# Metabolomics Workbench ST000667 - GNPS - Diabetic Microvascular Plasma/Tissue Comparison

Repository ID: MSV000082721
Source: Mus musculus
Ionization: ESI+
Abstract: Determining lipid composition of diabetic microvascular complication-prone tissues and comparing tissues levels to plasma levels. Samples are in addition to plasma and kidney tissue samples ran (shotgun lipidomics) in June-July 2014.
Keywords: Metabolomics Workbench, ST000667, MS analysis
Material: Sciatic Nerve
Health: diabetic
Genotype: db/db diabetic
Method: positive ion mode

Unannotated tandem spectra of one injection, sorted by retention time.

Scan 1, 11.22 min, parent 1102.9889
313.272(0.6)
523.473(0.6)
545.455(0.6)
547.466(6.2)
549.485(9.9)
551.500(6.0)
573.484(14.5)
575.500(16.0)
577.514(13.9)
601.516(2.2)
603.528(1.9)
801.695(1.0)
803.708(2.9)
805.722(1.6)
811.708(1.6)
829.723(25.3)
831.735(1.9)
857.754(1.5)
908.750(1.0)
908.775(1.2)
908.891(0.8)
938.818(1.0)
989.826(0.9)
1055.853(0.5)
1085.956(3.6)
1102.981(100.0)

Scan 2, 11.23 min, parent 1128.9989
261.221(0.5)
547.464(1.0)
549.485(2.2)
551.500(1.8)
573.483(9.8)
575.499(25.4)
577.515(9.0)
599.498(5.2)
601.514(9.9)
603.531(3.8)
827.704(0.7)
829.720(9.7)
831.737(6.6)
837.718(1.1)
855.736(35.5)
857.749(4.0)
872.760(0.6)
883.766(0.7)
1111.972(5.2)
1125.351(0.6)
1129.002(100.0)

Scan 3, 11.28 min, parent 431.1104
116.969(24.4)
134.978(4.8)
152.991(4.4)
195.037(80.5)
201.240(1.7)
223.007(1.2)
237.083(100.0)
266.991(1.3)
431.111(10.9)

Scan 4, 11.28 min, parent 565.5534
71.087(1.0)
85.105(1.9)
116.967(1.9)
195.035(15.4)
217.017(1.9)
268.962(1.4)
311.002(2.6)
329.003(6.3)
329.018(1.1)
353.059(4.4)
371.055(31.3)
371.240(1.7)
548.216(0.7)
565.553(100.0)

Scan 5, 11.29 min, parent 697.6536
59.063(46.1)
59.071(6.3)
195.031(4.2)
599.530(25.7)
697.652(100.0)

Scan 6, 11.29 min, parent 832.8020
263.236(3.0)
355.073(2.3)
375.415(1.2)
533.424(4.3)
533.540(10.7)
535.539(100.0)
547.544(5.8)
559.468(4.4)
559.539(40.1)
559.563(12.8)
561.498(5.9)
561.565(17.2)
575.503(11.1)
589.624(1.5)
647.602(11.8)
691.636(3.3)
691.662(6.5)
745.464(5.9)
773.497(5.2)
774.524(5.2)
774.624(6.9)
830.114(5.3)
832.806(99.1)

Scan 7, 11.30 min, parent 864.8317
537.522(3.3)
549.474(1.7)
563.535(41.0)
565.552(100.0)
577.512(16.4)
579.525(5.6)
591.565(86.1)
593.585(7.1)
605.548(10.5)
619.600(2.9)
782.562(1.0)
847.802(18.5)
864.830(76.3)

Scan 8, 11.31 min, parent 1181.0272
261.224(1.6)
339.287(0.8)
549.477(0.7)
575.503(2.1)
577.520(3.0)
579.530(0.8)
597.484(1.5)
599.500(14.8)
601.516(12.8)
603.534(10.7)
605.547(1.6)
625.511(0.6)
631.560(0.7)
853.851(1.1)
854.832(1.0)
854.862(0.7)
859.774(0.6)
863.738(3.2)
865.752(2.0)
879.708(0.6)
879.743(2.6)
881.750(56.7)
883.767(11.3)
907.769(4.4)
909.807(1.2)
940.829(1.7)
1163.997(4.0)
1181.029(100.0)

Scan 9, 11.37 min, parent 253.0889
59.064(41.7)
88.938(3.5)
114.952(3.3)
116.969(77.1)
134.977(6.1)
152.992(3.2)
177.028(1.6)
195.036(100.0)
253.086(11.1)

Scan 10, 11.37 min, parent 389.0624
116.969(29.4)
118.988(1.2)
134.980(5.0)
152.988(2.3)
195.036(100.0)
220.969(1.2)
263.016(1.9)
302.975(2.0)
310.994(2.2)
328.998(1.4)
329.013(1.1)
345.029(2.8)
371.053(19.7)
389.062(7.1)

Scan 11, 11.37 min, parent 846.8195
111.120(2.0)
184.074(6.1)
239.232(2.2)
245.230(1.9)
263.232(2.7)
265.246(2.0)
352.286(2.3)
517.496(2.5)
545.526(2.4)
547.468(15.1)
547.546(13.2)
549.487(39.8)
549.560(52.6)
559.517(1.8)
561.561(4.6)
573.484(34.9)
573.551(26.4)
575.500(52.5)
575.570(19.4)
575.923(3.3)
589.582(1.9)
601.518(14.1)
603.531(2.9)
661.604(39.5)
788.616(31.1)
829.727(9.4)
829.824(2.2)
846.816(100.0)

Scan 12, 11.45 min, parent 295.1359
59.064(1.1)
88.937(1.2)
114.953(1.5)
116.969(51.1)
134.978(5.9)
152.990(2.9)
195.035(90.7)
196.041(1.4)
237.083(100.0)
295.134(3.3)

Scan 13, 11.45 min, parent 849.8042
59.064(4.8)
264.239(1.8)
314.278(1.3)
340.290(1.4)
549.487(22.1)
550.489(19.9)
551.493(19.1)
551.542(1.8)
552.502(34.7)
561.567(1.8)
562.560(6.5)
575.496(39.5)
575.529(6.9)
575.569(1.4)
576.504(100.0)
576.567(1.4)
576.582(2.6)
577.511(16.1)
578.518(31.0)
591.347(1.8)
603.531(2.3)
604.549(1.8)
832.687(2.2)
832.783(2.4)

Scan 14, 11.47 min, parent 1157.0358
573.481(2.5)
575.498(7.8)
577.515(7.4)
579.540(1.0)
599.498(3.1)
601.516(18.8)
603.530(19.9)
605.547(3.1)
855.737(6.3)
857.750(17.4)
859.746(1.0)
859.777(2.3)
865.758(1.3)
874.772(0.6)
883.768(24.0)
992.861(2.5)
1140.011(4.0)
1157.031(100.0)

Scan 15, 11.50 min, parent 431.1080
116.970(16.2)
134.978(2.1)
152.989(1.7)
195.036(69.4)
222.994(1.7)
237.084(100.0)
362.923(1.6)
431.112(9.8)

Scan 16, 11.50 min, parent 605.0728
161.100(2.5)
177.127(2.6)
217.018(100.0)
411.045(93.5)
605.069(17.6)

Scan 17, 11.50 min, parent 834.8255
257.248(2.2)
265.255(1.9)
337.345(0.9)
505.476(1.4)
505.513(1.1)
519.511(3.9)
533.524(2.2)
535.457(2.6)
535.542(55.4)
537.482(5.3)
547.541(1.5)
549.556(1.1)
561.483(1.1)
561.556(58.3)
561.788(1.1)
563.503(1.5)
563.571(24.4)
575.485(1.1)
575.574(1.9)
577.524(1.3)
589.597(3.3)
649.509(1.2)
736.643(1.7)
747.463(2.8)
747.486(5.9)
817.797(6.1)
817.851(1.4)
834.821(100.0)

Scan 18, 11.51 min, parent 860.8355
257.251(0.6)
263.243(0.6)
265.252(1.3)
517.487(1.0)
519.514(1.3)
531.503(0.8)
533.531(3.7)
545.526(0.7)
559.540(3.2)
561.483(1.1)
561.507(1.0)
561.558(48.3)
563.481(1.4)
563.574(33.0)
564.060(1.6)
573.567(1.6)
575.578(2.9)
587.488(2.4)
587.575(15.6)
589.589(20.5)
595.501(0.7)
601.508(2.3)
617.625(0.6)
675.634(4.7)
782.562(0.6)
843.811(5.2)
843.887(1.0)
860.833(100.0)

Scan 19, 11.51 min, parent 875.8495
263.233(2.4)
573.484(2.3)
574.492(2.9)
575.503(49.3)
576.505(100.0)
577.516(31.4)
578.520(58.2)
593.601(2.6)
601.511(35.4)
602.521(78.7)
603.530(11.7)
604.539(15.7)
689.628(2.5)
690.646(23.6)
817.635(2.8)
840.757(3.7)
858.755(15.4)
872.902(2.5)
872.969(2.7)

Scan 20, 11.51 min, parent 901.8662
59.063(5.0)
339.295(2.3)
340.292(2.1)
575.501(1.8)
599.490(2.3)
600.511(2.9)
601.514(46.0)
602.520(100.0)
603.533(24.8)
604.535(48.8)
884.771(17.4)

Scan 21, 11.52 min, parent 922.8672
523.462(1.4)
537.489(2.4)
551.500(6.5)
577.520(0.8)
577.598(1.3)
579.532(2.3)
593.563(0.7)
601.526(1.2)
621.578(5.5)
622.612(2.6)
635.588(2.2)
648.587(0.7)
649.610(20.5)
663.628(3.2)
663.663(1.1)
677.635(5.7)
677.690(0.5)
728.539(0.6)
728.562(0.9)
837.678(0.6)
840.763(0.8)
905.728(1.7)
905.869(0.8)
922.867(100.0)

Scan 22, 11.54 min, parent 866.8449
537.524(6.3)
551.498(5.9)
565.553(33.6)
579.532(14.2)
593.582(100.0)
607.555(2.5)
607.588(1.1)
621.614(5.9)
681.592(1.4)
806.565(3.0)
849.815(12.5)

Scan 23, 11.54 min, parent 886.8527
184.069(1.2)
184.077(1.4)
559.540(2.1)
573.484(2.7)
587.498(7.9)
587.570(30.6)
589.515(10.7)
589.587(50.3)
601.496(3.0)
601.521(2.2)
605.546(1.7)
613.588(1.7)
615.603(2.5)
701.649(2.4)
752.741(2.8)
782.781(1.3)
808.757(2.2)
808.792(24.1)
808.831(1.6)
869.769(5.7)
869.819(7.7)
869.849(7.7)
879.019(2.0)
881.715(4.0)
881.754(4.6)
881.793(1.3)
881.872(49.4)
886.851(100.0)

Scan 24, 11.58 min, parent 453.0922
128.954(1.4)
217.017(60.5)
226.999(5.6)
259.065(100.0)
259.133(4.0)
322.911(9.0)
366.952(4.8)
410.977(5.1)

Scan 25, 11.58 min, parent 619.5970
217.117(0.6)
425.273(1.8)
477.213(2.9)
619.603(100.0)

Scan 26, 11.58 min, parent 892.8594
59.065(4.1)
563.532(9.4)
565.556(5.1)
575.501(3.1)
577.515(21.8)
591.385(2.8)
591.530(3.3)
591.568(22.2)
592.536(3.2)
593.581(100.0)
605.536(8.7)
607.560(2.8)
619.596(94.0)
621.618(9.5)
633.575(5.0)
647.613(2.7)
647.641(3.5)
707.572(2.7)
810.594(3.5)
827.651(2.3)
827.683(2.0)
833.592(1.9)
845.660(4.0)
857.698(6.0)
857.733(2.3)
875.800(5.8)
875.838(17.8)
889.931(2.1)

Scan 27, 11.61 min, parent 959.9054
59.064(5.5)
603.548(1.0)
659.598(1.9)
660.582(0.8)
795.526(0.5)
877.721(13.9)
901.736(2.2)
956.820(1.7)
959.900(100.0)

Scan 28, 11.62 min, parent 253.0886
59.064(39.5)
88.938(2.8)
92.932(1.2)
114.953(2.3)
116.969(81.6)
134.979(5.6)
152.988(2.6)
195.037(100.0)
253.089(14.2)

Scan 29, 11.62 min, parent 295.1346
59.064(1.6)
114.954(2.2)
116.968(59.3)
134.979(7.3)
152.989(3.1)
177.025(1.7)
195.036(99.8)
237.083(100.0)
295.132(2.7)

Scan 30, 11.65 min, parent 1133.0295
549.487(2.5)
551.502(4.1)
575.504(9.1)
577.514(22.9)
579.530(10.2)
579.559(1.5)
603.529(8.2)
605.549(7.8)
831.732(6.2)
833.753(4.4)
859.769(15.6)
882.886(0.8)
896.903(0.8)
938.813(1.3)
938.943(1.9)
967.865(2.0)
968.859(10.6)
968.915(1.6)
1005.889(0.9)
1072.676(0.5)
1072.733(0.5)
1072.840(0.8)
1116.005(5.8)
1129.413(0.7)
1133.031(100.0)

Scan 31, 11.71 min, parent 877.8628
265.254(1.8)
575.500(5.6)
576.504(10.6)
577.515(55.8)
578.519(100.0)
579.530(5.0)
580.534(7.2)
597.477(1.5)
602.521(1.2)
603.531(30.3)
604.535(66.1)
605.546(1.6)
606.550(2.3)
860.769(4.2)

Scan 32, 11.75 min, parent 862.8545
265.255(0.5)
519.510(3.8)
521.523(0.5)
533.524(6.0)
535.541(2.8)
547.541(6.8)
549.563(0.6)
561.555(8.7)
563.496(3.1)
563.571(49.0)
565.509(1.3)
575.497(1.9)
575.573(7.8)
577.520(2.1)
577.588(6.8)
589.515(2.6)
589.586(31.2)
591.606(22.3)
603.524(1.6)
603.612(1.0)
605.602(0.8)
617.608(0.6)
677.622(1.0)
775.530(1.0)
780.536(0.6)
845.827(3.4)
860.077(0.7)
862.849(100.0)

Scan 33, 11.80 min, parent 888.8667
59.063(2.1)
517.498(2.0)
533.519(4.4)
545.527(5.7)
547.538(6.4)
559.529(1.8)
561.556(8.7)
587.568(3.9)
589.523(10.4)
589.585(52.5)
591.505(1.5)
591.531(4.2)
591.584(1.5)
591.607(7.9)
601.513(5.9)
603.530(3.1)
603.593(2.8)
615.590(1.4)
615.615(1.8)
617.615(25.9)
703.654(2.3)
801.524(3.6)
801.557(1.1)
830.642(1.7)
871.843(3.7)
871.868(1.8)
871.918(1.3)
888.865(100.0)

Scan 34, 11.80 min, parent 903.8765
59.063(1.4)
265.252(1.8)
339.291(1.1)
601.515(7.7)
602.516(16.5)
603.528(57.6)
604.533(100.0)
605.544(7.9)
606.547(14.1)
630.550(1.6)
845.672(2.5)
886.782(5.6)

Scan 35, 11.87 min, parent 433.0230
104.991(15.1)
186.994(27.1)
195.032(16.8)
238.998(100.0)
239.101(4.1)
262.983(4.3)
268.997(52.6)
303.004(7.0)
344.997(2.5)
350.995(5.0)
433.019(22.2)

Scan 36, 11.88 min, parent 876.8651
265.253(1.9)
533.526(3.8)
535.552(1.0)
547.547(4.1)
549.555(1.7)
561.556(2.1)
575.501(9.9)
575.562(2.9)
576.505(5.7)
577.514(100.0)
577.589(9.5)
578.520(3.5)
579.530(7.9)
589.586(4.7)
591.600(3.1)
602.524(3.8)
603.529(63.4)
603.603(3.5)
605.541(4.6)
605.616(3.9)
605.641(1.2)
617.611(1.4)
691.647(4.2)
859.765(5.2)
859.840(1.3)

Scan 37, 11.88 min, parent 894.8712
59.063(2.5)
207.994(3.2)
349.351(2.3)
565.547(8.7)
565.575(2.9)
565.766(2.9)
579.543(11.7)
593.570(7.8)
593.591(17.1)
607.551(5.0)
607.584(4.0)
621.615(100.0)
649.636(4.1)
689.636(3.2)
709.603(3.2)
709.639(5.4)
711.638(10.3)
807.571(5.8)
829.650(4.7)
835.605(21.5)
835.623(6.7)
835.661(2.4)
847.677(6.5)
859.692(3.6)
859.736(2.4)
877.747(2.4)
877.846(22.9)
894.880(79.8)

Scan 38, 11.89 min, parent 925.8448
626.574(1.2)
652.605(0.6)
731.579(0.7)
865.545(2.8)
922.884(0.9)
922.896(0.6)
925.847(100.0)

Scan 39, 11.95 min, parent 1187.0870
575.499(2.1)
575.526(1.0)
577.516(4.2)
579.534(0.7)
601.516(2.8)
603.531(15.1)
605.546(12.6)
607.562(2.6)
631.565(0.8)
633.582(1.2)
857.731(0.6)
885.741(1.0)
885.787(12.3)
886.370(1.3)
887.799(15.4)
889.809(0.8)
889.835(0.8)
908.925(0.7)
909.902(3.1)
913.812(8.7)
1022.878(1.6)
1022.918(1.8)
1126.767(1.1)
1126.985(0.7)
1169.865(0.8)
1170.047(2.7)
1170.079(1.7)
1187.077(100.0)

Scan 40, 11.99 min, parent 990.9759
577.516(36.7)
605.547(87.2)
633.577(4.9)
661.606(4.8)
689.640(91.3)
691.656(100.0)
717.672(43.7)
719.687(2.2)
908.772(2.9)
973.911(2.4)
987.744(2.6)

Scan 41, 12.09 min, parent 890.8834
59.063(3.6)
151.147(1.0)
533.522(4.3)
535.549(1.2)
547.544(13.9)
549.555(1.4)
561.554(9.8)
563.572(3.6)
575.574(11.1)
577.525(1.3)
577.589(5.5)
587.540(1.0)
589.518(1.1)
589.588(6.2)
591.524(5.5)
591.605(44.3)
603.531(3.6)
603.598(6.8)
605.617(7.8)
617.618(9.2)
619.636(16.0)
705.677(1.1)
803.552(4.9)
806.556(1.5)
808.560(1.3)
873.777(1.4)
873.844(3.3)
890.883(100.0)

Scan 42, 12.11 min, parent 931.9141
59.063(21.1)
184.073(5.2)
599.513(2.7)
602.513(3.8)
603.525(6.8)
604.530(26.4)
630.543(2.6)
630.577(3.5)
631.543(5.8)
631.569(16.5)
632.563(40.3)
633.572(6.8)
634.564(3.1)
767.805(3.1)
820.507(3.8)
849.563(2.6)
849.633(4.0)
849.692(9.2)
871.624(3.3)
872.695(3.7)
872.722(3.9)
873.709(100.0)
893.709(2.6)
905.729(4.0)
905.777(5.3)
914.943(4.7)
926.247(2.7)
928.874(6.7)

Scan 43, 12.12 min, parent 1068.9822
195.037(0.9)
549.492(0.5)
573.487(4.2)
575.513(0.7)
599.496(1.2)
601.517(7.9)
683.593(1.3)
689.640(0.7)
691.662(0.8)
767.679(0.9)
769.703(11.6)
771.716(13.4)
773.728(0.6)
795.725(1.4)
797.737(5.3)
799.747(0.6)
874.719(0.9)
904.719(0.8)
904.804(0.5)
906.750(0.9)
910.761(0.8)
1051.964(6.1)
1068.974(100.0)

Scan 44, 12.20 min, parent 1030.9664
549.483(0.6)
575.502(1.2)
577.516(1.2)
589.513(0.6)
603.532(11.0)
617.545(0.9)
631.565(2.7)
645.562(0.7)
659.598(1.1)
687.629(0.7)
703.652(2.3)
717.668(0.7)
729.676(1.2)
731.689(27.0)
733.699(2.4)
743.682(0.7)
745.704(1.4)
757.701(3.9)
759.715(1.9)
759.741(0.9)
785.742(0.7)
866.657(0.6)
935.550(1.0)
953.556(0.8)
965.609(0.6)
995.637(0.6)
1013.953(1.3)
1030.964(100.0)

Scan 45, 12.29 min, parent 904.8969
265.252(1.3)
533.527(2.0)
547.539(3.5)
561.558(12.6)
563.572(2.2)
575.572(7.8)
577.515(4.0)
577.587(1.5)
589.587(6.0)
591.605(5.1)
602.522(3.6)
603.530(51.1)
603.599(2.5)
604.533(29.1)
605.542(100.0)
605.618(15.1)
606.547(3.3)
607.557(5.6)
617.617(3.9)
619.636(3.4)
631.560(4.7)
631.637(2.2)
633.649(4.8)
846.678(2.0)
887.796(5.2)
887.875(2.0)

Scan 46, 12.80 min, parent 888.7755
59.063(3.7)
184.077(0.9)
589.513(14.0)
591.529(6.1)
601.514(5.0)
603.527(5.5)
615.541(0.9)
689.642(1.0)
703.659(6.7)
741.477(1.4)
801.531(12.0)
806.635(1.5)
828.490(1.7)
828.525(1.5)
830.659(2.8)
888.783(100.0)

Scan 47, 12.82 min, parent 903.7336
265.256(1.8)
266.254(1.1)
601.519(7.9)
602.519(12.0)
602.588(1.6)
603.530(57.1)
604.535(100.0)
605.547(8.6)
606.551(11.3)
623.502(2.0)
629.551(1.4)
845.677(2.0)
886.793(5.6)
903.729(41.7)

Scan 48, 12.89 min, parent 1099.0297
575.500(11.2)
577.512(0.5)
603.531(5.5)
797.731(1.6)
799.749(13.0)
801.764(10.1)
825.764(11.4)
827.782(3.6)
904.738(1.6)
1082.003(2.7)
1099.027(100.0)

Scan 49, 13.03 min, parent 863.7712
59.063(5.1)
563.497(3.9)
564.500(8.2)
564.542(0.7)
565.523(1.1)
566.529(0.7)
576.478(0.7)
576.504(0.7)
576.521(1.1)
577.516(1.4)
578.508(0.7)
578.520(2.2)
589.514(2.5)
590.519(5.3)
603.543(1.1)
678.551(1.6)
863.775(100.0)

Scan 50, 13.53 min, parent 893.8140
59.064(8.1)
207.997(1.3)
323.099(4.2)
324.099(1.3)
575.384(1.6)
576.377(5.6)
590.561(2.1)
592.374(1.3)
708.596(6.7)
710.592(1.4)
811.607(6.6)
816.615(2.3)
816.664(1.2)
828.657(19.8)
833.645(2.0)
834.621(1.2)
835.651(3.1)
846.670(14.6)
858.704(23.5)
875.600(1.6)
876.717(10.1)
876.748(1.2)
893.813(100.0)

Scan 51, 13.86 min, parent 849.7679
59.066(1.0)
263.238(1.0)
264.242(0.5)
313.276(1.0)
549.492(7.4)
550.490(14.8)
551.502(8.4)
552.502(8.3)
552.524(1.8)
575.501(15.6)
576.505(35.3)
577.509(3.9)
577.537(1.2)
578.516(12.5)
604.543(2.0)
664.635(0.8)
677.550(0.6)
685.441(0.6)
719.504(0.6)
742.345(0.8)
789.478(1.3)
789.677(0.9)
791.364(0.9)
791.679(0.7)
832.730(0.7)
849.767(100.0)
